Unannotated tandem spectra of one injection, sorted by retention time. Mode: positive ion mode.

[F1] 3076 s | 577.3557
Abundant (above 30% of base peak) | 577.3522
Less abundant (5-30%) | 497.2783
Low abundance (below 5%) | 82.0944 83.0861 90.9768 190.8936 257.1519 272.8715 356.8257 487.3206

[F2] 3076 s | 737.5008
Abundant (above 30% of base peak) | 737.5026
Less abundant (5-30%) | 90.9769
Low abundance (below 5%) | 59.0498 69.9109 94.9914 158.9633 184.0734 241.2381 244.8769 276.9835

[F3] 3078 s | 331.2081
Abundant (above 30% of base peak) | 269.2667 331.2088
Less abundant (5-30%) | 98.9845 258.8771 268.2634 270.2698 284.8562 302.8668
Low abundance (below 5%) | 240.8667 303.8677

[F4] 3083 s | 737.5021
Abundant (above 30% of base peak) | 737.5047
Less abundant (5-30%) | 90.9770
Low abundance (below 5%) | 59.0500 60.0726 89.0601 184.0730 651.9150

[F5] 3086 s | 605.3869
Abundant (above 30% of base peak) | 605.3881
Low abundance (below 5%) | 54.9160 57.0341 58.0739 59.0499 80.9488 89.0601 90.9771 125.1545 366.7772

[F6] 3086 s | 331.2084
Abundant (above 30% of base peak) | 269.2666 302.8668 331.2088
Less abundant (5-30%) | 98.9846 258.8770 268.2634 270.2699 284.8555
Low abundance (below 5%) | 240.8661 303.8671

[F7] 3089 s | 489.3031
Abundant (above 30% of base peak) | 489.3000
Low abundance (below 5%) | 90.9767 334.8033 336.8033 337.8033 338.8006 340.7979 362.7821 364.7783 409.2284

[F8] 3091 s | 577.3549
Abundant (above 30% of base peak) | 577.3511
Less abundant (5-30%) | 90.9772 272.8748 497.2827
Low abundance (below 5%) | 83.0859 216.9043 345.1891 355.0726 469.0117 505.3336

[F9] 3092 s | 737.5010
Abundant (above 30% of base peak) | 737.5033
Less abundant (5-30%) | 184.0732
Low abundance (below 5%) | 59.0499 90.9770 147.1843 149.8487 185.1127 227.1160 264.9342

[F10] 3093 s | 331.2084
Abundant (above 30% of base peak) | 269.2665 331.2086
Less abundant (5-30%) | 98.9846 258.8770 268.2632 270.2696 284.8561 302.8667
Low abundance (below 5%) | 240.8660

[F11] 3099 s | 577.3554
Abundant (above 30% of base peak) | 577.3605
Less abundant (5-30%) | 90.9772 272.8744 497.2809
Low abundance (below 5%) | 59.0499 91.0579 350.9846 364.7785 487.3236 505.3354

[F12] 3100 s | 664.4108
Abundant (above 30% of base peak) | 316.1621
Less abundant (5-30%) | 90.9771 231.2105 248.2370 262.2535 314.1630 315.1655 346.1718 364.1836 570.3869

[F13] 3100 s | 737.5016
Abundant (above 30% of base peak) | 737.5035
Less abundant (5-30%) | 67.0788 90.9771
Low abundance (below 5%) | 57.0342 59.0499 85.9360 184.0731 262.2538 358.4402

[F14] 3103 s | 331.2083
Abundant (above 30% of base peak) | 269.2666 331.2087
Less abundant (5-30%) | 98.9845 258.8770 268.2632 270.2698 284.8557 302.8666
Low abundance (below 5%) | 240.8664 303.8675

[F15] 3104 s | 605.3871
Abundant (above 30% of base peak) | 605.3875
Less abundant (5-30%) | 90.9769
Low abundance (below 5%) | 105.9864 231.2787 272.8303 297.3506 319.3493 356.8272 366.7733 420.3031

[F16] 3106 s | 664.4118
Abundant (above 30% of base peak) | 316.1617
Less abundant (5-30%) | 56.0502 231.2099 248.2372 262.2532 314.1651 315.1652 346.1722 364.1826 570.3878

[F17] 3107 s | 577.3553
Abundant (above 30% of base peak) | 577.3605
Less abundant (5-30%) | 497.2802
Low abundance (below 5%) | 90.9769 103.0505 124.0009 271.0877 272.8727 324.8369 489.2965

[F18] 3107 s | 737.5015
Abundant (above 30% of base peak) | 737.5027
Less abundant (5-30%) | 90.9769
Low abundance (below 5%) | 59.0499 90.8608 262.2530 574.4803 687.1434 704.4829

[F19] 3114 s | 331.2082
Abundant (above 30% of base peak) | 269.2666 331.2087
Less abundant (5-30%) | 98.9845 258.8770 268.2634 270.2699 284.8561 302.8668
Low abundance (below 5%) | 240.8662

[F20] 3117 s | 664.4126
Abundant (above 30% of base peak) | 316.1621
Less abundant (5-30%) | 231.2104 248.2371 262.2532 314.1656 315.1656 346.1724 364.1832 569.3894 570.3871

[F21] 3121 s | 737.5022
Abundant (above 30% of base peak) | 737.5018
Low abundance (below 5%) | 59.0498 80.9482 90.9770 92.0284 106.9959 164.0079 184.0732 262.2527

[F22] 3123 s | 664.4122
Abundant (above 30% of base peak) | 315.1664 316.1625
Less abundant (5-30%) | 148.0133 231.2111 248.2373 262.2543 314.1642 346.1731 364.1839 570.3843

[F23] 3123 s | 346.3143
Abundant (above 30% of base peak) | 284.2582 285.2616
Less abundant (5-30%) | 212.8713 266.2474 270.8761 272.8738 274.8712 338.8010
Low abundance (below 5%) | 95.0861 210.8727

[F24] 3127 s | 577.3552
Abundant (above 30% of base peak) | 577.3514
Less abundant (5-30%) | 90.9766 497.2781
Low abundance (below 5%) | 59.0496 80.9482 88.0270 91.0575 300.8661 487.3187 505.3366

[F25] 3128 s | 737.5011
Abundant (above 30% of base peak) | 737.5024
Low abundance (below 5%) | 59.0499 69.9622 90.9769 95.9604 133.8895 257.8061 357.0027 629.7672

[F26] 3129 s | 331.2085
Abundant (above 30% of base peak) | 269.2665 331.2086
Less abundant (5-30%) | 98.9845 258.8770 268.2632 270.2695 284.8560 302.8667
Low abundance (below 5%) | 240.8669

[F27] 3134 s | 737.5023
Abundant (above 30% of base peak) | 737.5025
Low abundance (below 5%) | 59.0500 80.9486 82.9448 90.9772 184.0736 260.0952 468.9279 566.6831 623.1849

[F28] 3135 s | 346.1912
Abundant (above 30% of base peak) | 284.2582 346.1920
Less abundant (5-30%) | 95.0858 212.8717 255.1565 266.2477 273.1685 274.8720 285.2614 287.1454

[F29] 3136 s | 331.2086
Abundant (above 30% of base peak) | 269.2666 331.2088
Less abundant (5-30%) | 98.9846 258.8771 268.2633 270.2698 284.8561 302.8668
Low abundance (below 5%) | 240.8666

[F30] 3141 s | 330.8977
Abundant (above 30% of base peak) | 269.2667
Less abundant (5-30%) | 98.9846 258.8771 268.2634 270.2697 284.8561 302.8668
Low abundance (below 5%) | 240.8665

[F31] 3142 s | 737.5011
Abundant (above 30% of base peak) | 737.5035
Less abundant (5-30%) | 90.9771
Low abundance (below 5%) | 59.0499 73.1007 154.8624 184.0739 319.7729 356.0882 493.3429 677.7914

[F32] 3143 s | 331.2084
Abundant (above 30% of base peak) | 269.2666 331.2087
Less abundant (5-30%) | 98.9846 258.8770 268.2632 270.2697 284.8560 302.8667
Low abundance (below 5%) | 240.8667 303.8675

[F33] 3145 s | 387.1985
Abundant (above 30% of base peak) | 274.9527 287.1462 387.1967
Less abundant (5-30%) | 60.0815 149.0232 212.9524 247.0938 256.9418 263.0890 321.1403

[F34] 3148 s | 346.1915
Abundant (above 30% of base peak) | 284.2581
Less abundant (5-30%) | 212.8713 255.1562 266.2479 273.1673 274.8716 285.2616 287.1461 338.8013 346.1915

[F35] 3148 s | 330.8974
Abundant (above 30% of base peak) | 269.2666
Less abundant (5-30%) | 98.9845 258.8770 268.2633 270.2698 284.8559 302.8668
Low abundance (below 5%) | 240.8663

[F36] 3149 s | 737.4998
Abundant (above 30% of base peak) | 737.5023
Low abundance (below 5%) | 73.0655 82.8793 90.9773 294.9307

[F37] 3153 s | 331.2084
Abundant (above 30% of base peak) | 269.2666 331.2087
Less abundant (5-30%) | 98.9845 258.8769 268.2633 270.2698 284.8556 302.8667
Low abundance (below 5%) | 240.8667

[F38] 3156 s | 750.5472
Abundant (above 30% of base peak) | 750.5492
Less abundant (5-30%) | 66.8933 146.9817
Low abundance (below 5%) | 66.8893 86.0969 90.9772 184.0738 190.1035 482.3122 567.4409

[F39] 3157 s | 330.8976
Abundant (above 30% of base peak) | 269.2667
Less abundant (5-30%) | 98.9846 258.8771 268.2633 270.2698 284.8564 302.8669
Low abundance (below 5%) | 240.8664

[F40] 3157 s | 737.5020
Abundant (above 30% of base peak) | 737.5035
Low abundance (below 5%) | 59.0500 90.9770 122.8612 146.8702 156.1472 184.0737 256.7463 602.7714

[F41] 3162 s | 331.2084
Abundant (above 30% of base peak) | 269.2666 331.2087
Less abundant (5-30%) | 98.9845 258.8769 268.2633 270.2697 284.8563 302.8666
Low abundance (below 5%) | 240.8660 303.8681

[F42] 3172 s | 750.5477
Abundant (above 30% of base peak) | 750.5487
Less abundant (5-30%) | 86.0968 146.9817 567.4382
Low abundance (below 5%) | 90.9771 184.0741 285.2419 545.4572 568.4442 588.4965

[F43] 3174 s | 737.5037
Abundant (above 30% of base peak) | 737.5054
Less abundant (5-30%) | 59.0496 90.9770 184.0733
Low abundance (below 5%) | 310.3475 450.3672

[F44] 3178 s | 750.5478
Abundant (above 30% of base peak) | 146.9817 750.5483
Less abundant (5-30%) | 86.0969 285.2421 567.4374
Low abundance (below 5%) | 90.9772 95.0862 184.0735 545.4564 568.4454

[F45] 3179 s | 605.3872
Abundant (above 30% of base peak) | 605.3875
Low abundance (below 5%) | 59.0497 89.0602 90.9771 142.8638 155.0104 286.8014 356.8275 358.8252 451.3924

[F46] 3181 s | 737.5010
Abundant (above 30% of base peak) | 737.5033
Low abundance (below 5%) | 59.0498 90.9771 165.9356 182.7782 184.0738 299.0916 307.0415 364.7804 495.1257

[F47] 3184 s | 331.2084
Abundant (above 30% of base peak) | 269.2665 331.2086
Less abundant (5-30%) | 98.9845 258.8769 268.2632 270.2697 284.8554 302.8666
Low abundance (below 5%) | 240.8662

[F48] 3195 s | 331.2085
Abundant (above 30% of base peak) | 269.2665 331.2087
Less abundant (5-30%) | 98.9845 258.8770 268.2632 270.2697 284.8560 302.8668
Low abundance (below 5%) | 240.8664 303.8664

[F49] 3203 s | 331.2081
Abundant (above 30% of base peak) | 269.2665 331.2086
Less abundant (5-30%) | 98.9845 258.8769 268.2631 270.2697 284.8560 302.8667
Low abundance (below 5%) | 240.8655 303.8676

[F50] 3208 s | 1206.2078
Abundant (above 30% of base peak) | 519.8507 521.8484 611.7715 613.7731 639.7516 657.7620
Less abundant (5-30%) | 517.8573 612.7752 637.7541 638.7543

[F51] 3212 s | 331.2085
Abundant (above 30% of base peak) | 269.2666 331.2087
Less abundant (5-30%) | 98.9845 258.8770 268.2632 270.2696 284.8560 302.8667
Low abundance (below 5%) | 240.8662

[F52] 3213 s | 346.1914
Abundant (above 30% of base peak) | 284.2582 346.1921
Less abundant (5-30%) | 81.0704 210.8731 255.1560 266.2475 274.8694 285.2615 338.7998 343.1611

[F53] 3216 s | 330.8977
Abundant (above 30% of base peak) | 269.2665
Less abundant (5-30%) | 98.9845 258.8770 268.2632 270.2697 284.8563 302.8668

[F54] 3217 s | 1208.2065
Abundant (above 30% of base peak) | 519.8520 521.8494 613.7707 614.7762 615.7701 641.7490 659.7593
Less abundant (5-30%) | 523.8491 639.7505 640.7545

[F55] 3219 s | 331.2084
Abundant (above 30% of base peak) | 269.2666 331.2087
Less abundant (5-30%) | 98.9845 258.8769 268.2634 270.2696 284.8559 302.8668
Low abundance (below 5%) | 240.8664

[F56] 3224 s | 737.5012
Abundant (above 30% of base peak) | 737.5020
Low abundance (below 5%) | 59.0499 80.9486 86.0969 90.9770 260.1831 404.8127 627.4532

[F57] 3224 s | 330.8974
Abundant (above 30% of base peak) | 269.2665
Less abundant (5-30%) | 98.9845 258.8769 268.2632 270.2696 284.8558 302.8665
Low abundance (below 5%) | 240.8660

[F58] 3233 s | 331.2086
Abundant (above 30% of base peak) | 269.2665 331.2086
Less abundant (5-30%) | 98.9845 258.8770 268.2631 270.2697 284.8557 302.8665
Low abundance (below 5%) | 240.8658 303.8675

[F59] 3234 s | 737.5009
Abundant (above 30% of base peak) | 737.5024
Less abundant (5-30%) | 90.9771 184.0736
Low abundance (below 5%) | 59.0500 80.9482 85.0658 107.9247 165.8742 572.1595 583.6270

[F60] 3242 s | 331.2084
Abundant (above 30% of base peak) | 269.2666 331.2088
Less abundant (5-30%) | 98.9846 258.8770 268.2631 270.2697 284.8560 302.8668
Low abundance (below 5%) | 240.8664

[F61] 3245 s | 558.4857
Abundant (above 30% of base peak) | 59.0499 558.4854
Less abundant (5-30%) | 117.0911
Low abundance (below 5%) | 57.0342 86.0966 89.0601 362.7836 364.7799

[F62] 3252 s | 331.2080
Abundant (above 30% of base peak) | 269.2666 331.2087
Less abundant (5-30%) | 98.9845 258.8770 268.2632 270.2697 284.8562 302.8668
Low abundance (below 5%) | 240.8664

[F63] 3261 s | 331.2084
Abundant (above 30% of base peak) | 269.2665 331.2086
Less abundant (5-30%) | 98.9845 258.8767 268.2631 270.2697 284.8564 302.8667
Low abundance (below 5%) | 240.8664

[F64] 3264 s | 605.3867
Abundant (above 30% of base peak) | 605.3871
Less abundant (5-30%) | 90.9768
Low abundance (below 5%) | 89.0601 156.0407 356.8239 566.2443

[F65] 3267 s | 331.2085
Abundant (above 30% of base peak) | 269.2666 331.2088
Less abundant (5-30%) | 98.9845 258.8771 268.2634 270.2696 284.8557 302.8667
Low abundance (below 5%) | 240.8665

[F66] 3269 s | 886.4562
Abundant (above 30% of base peak) | 86.0969 500.3129
Less abundant (5-30%) | 90.9768 124.9998 181.0257 248.0028 291.9922 503.1524 558.4821 562.2260

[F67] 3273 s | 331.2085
Abundant (above 30% of base peak) | 269.2666 331.2088
Less abundant (5-30%) | 98.9845 258.8770 268.2634 270.2698 284.8563 302.8668
Low abundance (below 5%) | 240.8660

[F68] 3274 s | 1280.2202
Abundant (above 30% of base peak) | 519.8513 521.8492 611.7725 613.7731 639.7513 657.7625
Less abundant (5-30%) | 517.8541 612.7742 637.7553 638.7554

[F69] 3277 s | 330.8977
Abundant (above 30% of base peak) | 269.2665
Less abundant (5-30%) | 98.9845 258.8769 268.2632 270.2697 284.8557 302.8668
Low abundance (below 5%) | 240.8657

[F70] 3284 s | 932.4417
Abundant (above 30% of base peak) | 86.0970 146.9818 593.4539 594.4587
Less abundant (5-30%) | 311.2581 500.3137 595.4601 597.2418 717.4422
Low abundance (below 5%) | 572.4761

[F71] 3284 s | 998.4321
Abundant (above 30% of base peak) | 146.9816 593.4536
Less abundant (5-30%) | 86.0969 90.9770 311.2578 500.3124 571.4705 577.7936 578.2942 594.4556

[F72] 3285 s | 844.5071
Abundant (above 30% of base peak) | 86.0969 146.9816 593.4540
Less abundant (5-30%) | 311.2583 476.3125 500.3118 571.4734 594.4600
Low abundance (below 5%) | 104.1070 184.0732

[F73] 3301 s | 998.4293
Abundant (above 30% of base peak) | 86.0970 146.9816 593.4536
Less abundant (5-30%) | 311.2570 476.3125 500.3126 571.4717 577.7932 594.4559 717.4426

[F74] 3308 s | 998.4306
Abundant (above 30% of base peak) | 86.0969 146.9816 593.4535
Less abundant (5-30%) | 311.2586 476.3145 477.3181 571.4705 577.7952 594.4563 717.4401

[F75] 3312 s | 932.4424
Abundant (above 30% of base peak) | 86.0969 146.9816 593.4539 594.4568
Less abundant (5-30%) | 266.9832 311.2574 476.3130 571.4738 595.4564 673.7416

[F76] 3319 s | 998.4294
Abundant (above 30% of base peak) | 86.0969 146.9816 476.3132 593.4534
Less abundant (5-30%) | 311.2561 477.3186 571.4728 578.2924 594.4559 717.4442

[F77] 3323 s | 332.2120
Abundant (above 30% of base peak) | 260.8746 270.2696 304.8643 332.2121
Less abundant (5-30%) | 98.9845 259.8772 268.2630 269.2666 286.8537 303.8672

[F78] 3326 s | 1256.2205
Abundant (above 30% of base peak) | 519.8513 613.7724 639.7511 657.7620
Less abundant (5-30%) | 517.8529 521.8490 611.7736 612.7764 637.7543 638.7551

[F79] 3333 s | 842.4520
Abundant (above 30% of base peak) | 86.0969 476.3132 477.3166
Less abundant (5-30%) | 146.9816 163.0153 251.9979 293.9889 295.9876 417.2397 478.3198

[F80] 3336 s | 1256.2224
Abundant (above 30% of base peak) | 519.8514 521.8486 611.7723 613.7723 639.7512 657.7618
Less abundant (5-30%) | 517.8535 612.7747 637.7532 638.7538

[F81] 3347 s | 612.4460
Abundant (above 30% of base peak) | 264.2682 394.2427
Less abundant (5-30%) | 59.0499 265.2726 350.2160 376.2334 380.2295 393.2492 395.2444
Low abundance (below 5%) | 262.2534

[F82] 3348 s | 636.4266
Abundant (above 30% of base peak) | 262.2527 354.2086
Less abundant (5-30%) | 250.2522 263.2559 280.2632 328.1927 355.2126 372.2187 560.4124
Low abundance (below 5%) | 561.4163

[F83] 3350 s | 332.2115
Abundant (above 30% of base peak) | 260.8747 270.2697 304.8644 332.2121
Less abundant (5-30%) | 98.9845 259.8776 269.2664 271.2730 286.8535 303.8675

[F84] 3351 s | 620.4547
Abundant (above 30% of base peak) | 338.2361 356.2467
Less abundant (5-30%) | 320.2236 339.2403 526.4287
Low abundance (below 5%) | 357.2504

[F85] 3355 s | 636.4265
Abundant (above 30% of base peak) | 262.2527 354.2084
Less abundant (5-30%) | 250.2537 263.2562 280.2635 328.1929 355.2110 560.4124
Low abundance (below 5%) | 372.2207 590.4251

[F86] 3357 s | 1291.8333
Abundant (above 30% of base peak) | 184.0732 312.1666 680.3221 931.5842 1136.7930 1137.7869 1138.7909 1151.7971
Less abundant (5-30%) | 566.3917 890.5604

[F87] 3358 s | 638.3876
Abundant (above 30% of base peak) | 262.2527
Less abundant (5-30%) | 250.2526 263.2561 280.2627 354.2084 355.2118
Low abundance (below 5%) | 281.2667

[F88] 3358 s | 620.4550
Abundant (above 30% of base peak) | 338.2362 356.2469
Less abundant (5-30%) | 320.2237 339.2397 357.2509 526.4292

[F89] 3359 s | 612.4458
Abundant (above 30% of base peak) | 264.2683 394.2430
Less abundant (5-30%) | 265.2721 350.2164 376.2325 380.2273 395.2447
Low abundance (below 5%) | 59.0499 368.2270 393.2467

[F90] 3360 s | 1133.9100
Abundant (above 30% of base peak) | 312.1660 342.1767 550.3958 562.3953 580.4061
Less abundant (5-30%) | 231.2102 248.2370 262.2527 568.4062 836.6473

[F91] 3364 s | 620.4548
Abundant (above 30% of base peak) | 338.2363 356.2469
Less abundant (5-30%) | 320.2238 339.2397 526.4302
Low abundance (below 5%) | 357.2504

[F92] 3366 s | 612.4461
Abundant (above 30% of base peak) | 264.2683 394.2430
Less abundant (5-30%) | 265.2713 350.2159 368.2271 376.2327 380.2274 393.2476 395.2440
Low abundance (below 5%) | 470.4707

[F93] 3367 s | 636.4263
Abundant (above 30% of base peak) | 262.2526 354.2085
Less abundant (5-30%) | 250.2531 263.2562 280.2632 328.1929 355.2109 560.4120
Low abundance (below 5%) | 281.2667 372.2171

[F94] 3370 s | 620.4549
Abundant (above 30% of base peak) | 338.2362 356.2468
Less abundant (5-30%) | 320.2234 339.2393 357.2502 526.4291

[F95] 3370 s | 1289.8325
Abundant (above 30% of base peak) | 146.9816 184.0731 312.1665 566.3892 678.3192 929.5843 1134.7874 1135.7870 1136.7960 1149.8125

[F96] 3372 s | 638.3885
Abundant (above 30% of base peak) | 262.2526
Less abundant (5-30%) | 250.2531 263.2561 280.2626 354.2086 355.2114
Low abundance (below 5%) | 256.2639 264.2606 328.1930

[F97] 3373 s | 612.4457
Abundant (above 30% of base peak) | 264.2683 394.2429
Less abundant (5-30%) | 265.2720 350.2167 368.2271 376.2311 380.2279 393.2488 395.2452 470.4720

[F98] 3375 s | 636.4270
Abundant (above 30% of base peak) | 262.2526 354.2085
Less abundant (5-30%) | 250.2532 263.2564 280.2633 328.1928 355.2119 560.4124
Low abundance (below 5%) | 95.0860

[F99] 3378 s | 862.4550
Abundant (above 30% of base peak) | 86.0969 291.9918 476.3131 500.3138
Less abundant (5-30%) | 181.0262 248.0025 312.1667 503.1541 558.4861 562.2287

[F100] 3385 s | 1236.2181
Abundant (above 30% of base peak) | 521.8488 523.8476 615.7690 616.7715 617.7697 641.7498 642.7510 643.7480 661.7577
Less abundant (5-30%) | 659.7596

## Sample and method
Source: Bathymodiolus puteoserpentis
Mass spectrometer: Q Exactive
Preparation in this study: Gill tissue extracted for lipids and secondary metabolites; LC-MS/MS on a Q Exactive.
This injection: material: gill tissue
Data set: Bathymodiolus comp
Accession: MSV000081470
